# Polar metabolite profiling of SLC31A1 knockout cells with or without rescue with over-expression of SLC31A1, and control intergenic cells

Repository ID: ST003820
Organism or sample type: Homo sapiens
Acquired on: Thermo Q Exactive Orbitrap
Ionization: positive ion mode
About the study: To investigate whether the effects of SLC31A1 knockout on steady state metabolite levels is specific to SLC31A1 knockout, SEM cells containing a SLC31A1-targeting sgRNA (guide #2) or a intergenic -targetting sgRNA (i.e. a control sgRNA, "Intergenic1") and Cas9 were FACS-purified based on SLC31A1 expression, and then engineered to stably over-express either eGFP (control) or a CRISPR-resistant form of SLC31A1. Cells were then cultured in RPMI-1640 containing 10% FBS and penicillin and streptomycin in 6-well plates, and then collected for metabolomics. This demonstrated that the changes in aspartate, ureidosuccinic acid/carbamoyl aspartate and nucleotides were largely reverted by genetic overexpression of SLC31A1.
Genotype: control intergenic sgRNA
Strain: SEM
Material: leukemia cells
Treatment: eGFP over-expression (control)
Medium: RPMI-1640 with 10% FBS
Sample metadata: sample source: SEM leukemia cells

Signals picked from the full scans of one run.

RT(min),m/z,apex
6.12,119.092,7.4e5
6.12,118.053,7.2e5
6.12,188.128,2.3e5
6.12,154.072,2.2e5
6.12,132.143,2.1e5
6.12,368.316,2.1e5
6.12,248.149,1.6e5
6.12,198.149,1.5e5
6.12,268.104,1.4e5
6.12,202.071,1.3e5
6.15,74.096,1.6e6
6.15,408.972,7.8e5
6.15,136.097,4.1e5
6.15,200.164,2.9e5
6.15,193.134,2.7e5
6.15,392.288,2.1e5
6.15,424.945,2.0e5
6.15,438.379,1.9e5
6.15,193.159,1.8e5
6.15,184.060,1.5e5
6.15,154.123,1.5e5
6.17,229.199,4.0e5
6.17,173.136,2.6e5
6.17,437.146,2.1e5
6.17,218.066,1.6e5
6.17,87.055,1.6e5
6.17,415.212,1.5e5
6.17,747.608,1.4e5
6.17,182.190,1.3e5
6.20,134.071,1.8e5
6.20,276.196,1.4e5
6.22,90.066,1.6e6
6.22,102.128,8.9e5
6.22,85.076,8.6e5
6.22,171.028,4.6e5
6.22,103.087,3.5e5
6.22,260.124,2.0e5
6.22,383.218,1.9e5
6.22,85.065,1.7e5
6.22,153.071,1.6e5
6.22,175.148,1.3e5
6.25,217.104,1.4e6
6.25,178.123,5.4e5
6.25,255.060,2.9e5
6.25,212.164,2.8e5
6.25,73.040,2.8e5
6.28,203.103,1.1e6
6.28,144.081,3.9e5
6.28,150.064,2.7e5
6.28,400.244,2.5e5
6.28,156.051,2.3e5
6.28,270.119,2.1e5
6.28,826.925,2.0e5
6.28,531.055,1.5e5
6.30,183.076,5.8e5
6.30,269.099,2.9e5
6.30,132.081,2.8e5
6.30,150.052,2.7e5
6.30,163.082,2.4e5
6.30,186.149,1.6e5
6.30,153.057,1.6e5
6.33,858.897,2.1e5
6.33,167.054,1.7e5
6.33,370.332,1.7e5
6.33,226.107,1.5e5
6.33,256.227,1.4e5
6.33,229.104,1.3e5
6.36,120.065,2.2e6
6.36,97.076,2.0e6
6.36,98.071,1.6e6
6.36,137.082,1.5e6
6.36,101.071,1.3e6
6.36,151.098,1.2e6
6.36,102.066,1.2e6
6.36,87.092,9.9e5
6.36,563.026,9.7e5
6.36,143.081,9.1e5
6.36,154.097,8.8e5
6.36,146.060,8.6e5
6.36,113.071,8.5e5
6.36,131.081,8.0e5
6.36,104.107,7.7e5
6.36,157.072,7.6e5
6.36,163.098,7.5e5
6.36,155.093,6.4e5
6.36,170.092,6.2e5
6.36,418.961,6.1e5
6.36,123.066,6.0e5
6.36,169.108,6.0e5
6.36,159.091,5.9e5
6.36,126.103,5.7e5
6.36,193.108,5.7e5
6.36,175.098,5.5e5
6.36,309.065,5.4e5
6.36,139.098,5.3e5
6.36,215.139,5.2e5
6.36,85.076,5.0e5
6.36,165.113,4.9e5
6.36,168.113,4.5e5
6.36,117.066,4.3e5
6.36,114.066,4.2e5
6.36,150.102,4.0e5
6.36,181.108,3.9e5
6.36,145.097,3.9e5
6.36,150.052,3.9e5
6.36,167.093,3.8e5
6.36,139.087,3.8e5
6.36,156.065,3.8e5
6.36,237.196,3.7e5
6.36,185.092,3.6e5
6.36,177.113,3.5e5
6.36,218.103,3.4e5
6.36,182.092,3.4e5
6.36,150.065,3.2e5
6.36,232.119,3.2e5
6.36,184.108,3.2e5
6.36,142.097,3.1e5
6.36,151.058,3.0e5
6.36,197.103,2.9e5
6.36,178.108,2.9e5
6.36,150.066,2.9e5
6.36,153.077,2.6e5
6.36,216.124,2.6e5
6.36,244.118,2.5e5
6.36,195.123,2.2e5
6.36,161.081,2.1e5
6.36,156.113,2.1e5
6.36,100.050,2.1e5
6.36,189.113,2.0e5
6.36,158.092,1.9e5
6.36,170.060,1.9e5
6.36,111.059,1.8e5
6.36,85.040,1.7e5
6.36,87.026,1.7e5
6.36,130.065,1.7e5
6.36,215.103,1.6e5
6.36,154.061,1.5e5
6.36,153.102,1.4e5
6.36,353.324,1.4e5
6.38,118.065,5.8e5
6.38,289.136,3.1e5
6.38,214.099,1.6e5
6.41,137.045,8.3e5
6.41,140.044,7.7e5
6.41,311.119,7.3e5
6.41,282.120,6.1e5
6.41,107.065,5.6e5
6.41,172.071,3.9e5
6.41,116.045,3.5e5
6.41,201.038,2.6e5
6.41,106.049,1.4e5
6.44,156.066,3.9e5
6.44,137.065,2.2e5
6.44,108.060,1.6e5
6.44,230.175,1.4e5
6.46,155.075,3.7e5
6.46,156.080,2.6e5
6.46,344.207,1.4e5
6.46,306.181,1.4e5
6.49,228.098,3.4e5
6.49,158.076,2.9e5
6.49,198.112,2.5e5
6.49,152.062,2.1e5
6.49,254.102,1.9e5
6.49,157.078,1.8e5
6.49,139.073,1.5e5
6.52,215.075,2.5e5
6.52,157.170,2.1e5
6.52,225.123,2.1e5
6.52,199.105,2.0e5
6.52,264.129,1.4e5
6.54,218.175,4.5e5
6.54,147.984,1.5e5
6.57,150.112,1.0e6
6.57,212.128,1.6e5
6.57,159.070,1.4e5
6.60,123.055,2.2e6
6.60,72.044,8.8e5
6.60,186.160,8.7e5
6.60,170.117,7.4e5
6.60,91.058,4.9e5
6.60,204.134,4.1e5
6.60,95.060,4.0e5
6.60,230.102,3.6e5
6.60,159.083,2.0e5
6.60,142.062,1.9e5
6.60,130.061,1.5e5
6.62,182.067,5.7e5
6.62,160.073,2.2e5
6.62,263.050,1.5e5
6.65,217.191,1.5e5
6.70,158.081,1.8e5
6.73,160.017,8.3e5
6.73,102.091,3.0e5
6.73,242.223,1.8e5
6.73,173.117,1.3e5
6.76,176.128,1.8e5
6.76,166.107,1.4e5
6.78,158.154,1.8e6
6.78,243.060,3.7e5
